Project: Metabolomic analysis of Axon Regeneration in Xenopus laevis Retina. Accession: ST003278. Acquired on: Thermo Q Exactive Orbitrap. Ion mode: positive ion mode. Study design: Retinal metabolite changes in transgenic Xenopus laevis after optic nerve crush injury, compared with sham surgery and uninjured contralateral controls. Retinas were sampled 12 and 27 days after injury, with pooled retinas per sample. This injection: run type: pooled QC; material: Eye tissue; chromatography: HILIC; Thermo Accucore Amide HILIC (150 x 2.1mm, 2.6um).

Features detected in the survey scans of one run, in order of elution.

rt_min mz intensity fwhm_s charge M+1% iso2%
8.98 255.1557 3.4e4 3 1 15 -
9.02 105.0424 8.4e4 5 - - -
9.02 74.0969 7.0e4 2 1 5 -
9.05 113.1073 1.0e5 4 - - -
9.05 284.3300 1.0e5 4 1 18 -
9.05 241.0486 5.5e4 4 1 8 -
9.05 227.0331 4.6e4 3 - - -
9.05 208.0386 4.6e4 4 - - -
9.05 222.0542 3.8e4 3 - - -
9.05 255.1557 3.4e4 5 - - -
9.05 181.0278 3.3e4 3 1 6 -
9.05 167.0122 3.1e4 3 - - -
9.08 273.1661 5.4e4 4 - - -
9.16 104.1071 8.1e4 3 - - -
9.16 208.0387 6.3e4 5 - - -
9.16 227.0331 6.0e4 4 - - -
9.16 222.0542 3.9e4 5 - - -
9.16 181.0278 3.5e4 5 - - -
9.16 167.0123 3.3e4 5 - - -
9.17 105.0424 2.9e4 5 - - -
9.18 284.3301 1.3e5 4 1 21 -
9.18 74.0969 1.3e5 2 - - -
9.18 273.1662 9.9e4 4 1 12 -
9.18 113.1073 9.8e4 4 1 8 -
9.18 313.1973 6.1e4 5 1 18 -
9.18 255.1557 5.1e4 4 - - -
9.18 215.1247 4.2e4 4 1 9 -
9.18 217.1039 3.4e4 3 - - -
9.18 232.1147 3.3e4 4 - - -
9.19 105.1104 4.2e4 2 1 4 -
9.19 86.0968 3.5e4 2 - - -
9.27 102.0915 1.1e5 5 - - -
9.27 241.0487 5.4e4 7 - - -
9.27 222.0542 3.3e4 8 - - -
9.32 105.0424 1.8e5 3 - - -
9.32 284.3300 1.6e5 3 1 21 -
9.32 113.1073 1.2e5 3 - - -
9.32 273.1661 6.7e4 3 1 18 -
9.32 208.0386 6.1e4 3 - - -
9.32 227.0330 6.0e4 3 - - -
9.32 255.1557 4.2e4 3 - - -
9.32 217.1039 3.7e4 3 - - -
9.32 83.0607 3.5e4 3 - - -
9.40 105.0424 1.8e5 3 1 5 -
9.40 284.3300 1.2e5 3 1 24 -
9.40 113.1073 1.0e5 3 1 6 -
9.40 74.0969 9.1e4 3 1 5 -
9.40 208.0386 7.9e4 3 1 9 -
9.40 102.0914 6.3e4 3 - - -
9.40 227.0330 6.1e4 3 - - -
9.40 241.0486 5.8e4 3 - - -
9.40 273.1661 5.4e4 3 - - -
9.40 222.0542 4.5e4 3 - - -
9.40 83.0607 3.6e4 3 - - -
9.40 167.0122 3.5e4 3 - - -
9.40 313.1973 3.5e4 3 1 15 -
9.40 255.1557 3.3e4 3 - - -
9.40 217.1039 3.1e4 3 - - -
9.40 181.0278 3.0e4 3 - - -
9.50 113.1073 1.0e5 4 1 7 -
9.50 284.3301 9.5e4 4 1 18 -
9.50 227.0331 5.6e4 3 - - -
9.50 208.0387 5.4e4 2 - - -
9.50 273.1662 4.3e4 4 1 15 -
9.50 255.1557 3.1e4 4 1 12 -
9.52 102.0915 1.2e5 3 1 6 -
9.52 79.9901 6.7e4 2 - - -
9.52 241.0487 4.7e4 4 1 11 -
9.52 86.0968 4.1e4 3 - - -
9.52 105.1104 3.3e4 3 - - -
9.52 222.0543 3.0e4 4 - - -
9.52 313.1973 3.0e4 4 1 16 -
9.53 79.9901 4.4e4 5 - - -
9.63 105.0424 5.4e4 7 - - -
9.63 74.0969 4.0e4 3 - - -
9.63 104.1069 3.0e4 2 - - -
9.68 74.0969 3.4e5 3 1 4 -
9.68 102.0915 2.2e5 3 1 4 -
9.68 113.1073 1.5e5 3 - - -
9.68 83.0608 1.4e5 3 - - -
9.68 79.9901 1.1e5 3 - - -
9.68 284.3301 1.0e5 3 1 21 -
9.68 208.0387 6.8e4 3 1 8 -
9.68 227.0331 6.6e4 4 1 7 -
9.68 86.0968 6.2e4 3 - - -
9.68 241.0487 4.7e4 5 1 10 -
9.68 106.0458 3.8e4 3 - - -
9.68 102.1279 3.8e4 4 - - -
9.68 111.0917 3.6e4 3 1 6 -
9.68 273.1662 3.6e4 5 1 13 -
9.68 222.0543 3.1e4 5 1 9 -
9.68 167.0123 3.0e4 5 - - -
9.80 113.1073 1.1e5 2 1 7 -
9.80 284.3301 9.9e4 2 1 20 -
9.80 208.0387 6.0e4 2 - - -
9.80 227.0331 4.8e4 2 - - -
9.80 273.1662 4.4e4 2 - - -
9.80 241.0487 4.2e4 2 - - -
9.80 222.0542 3.4e4 2 - - -
9.80 255.1557 3.2e4 2 1 19 -
